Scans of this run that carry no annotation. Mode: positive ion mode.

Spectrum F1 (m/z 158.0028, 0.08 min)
m/z:
55.9348, 78.9971, 97.0075, 106.9919, 125.0024, 128.9506, 146.9612
Abund:
7, 11, 40, 49, 100, 8, 4

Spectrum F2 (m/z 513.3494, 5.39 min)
m/z:
67.0546, 69.0702, 81.0700, 85.0285, 93.0699, 95.0855, 119.0856, 121.0647, 131.0856, 133.1012, 135.0804, 219.1382, 263.1636, 311.2004
Abund:
55, 49, 100, 60, 56, 86, 52, 47, 45, 44, 57, 52, 58, 51

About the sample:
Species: Homo sapiens
Mass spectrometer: Q Exactive
Study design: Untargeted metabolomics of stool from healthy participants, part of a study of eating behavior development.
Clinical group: healthy
Method: C18 RP-UHPLC, Q Exactive, positive mode
Material: stool
Extract: ethanol-water (9:1)
Project: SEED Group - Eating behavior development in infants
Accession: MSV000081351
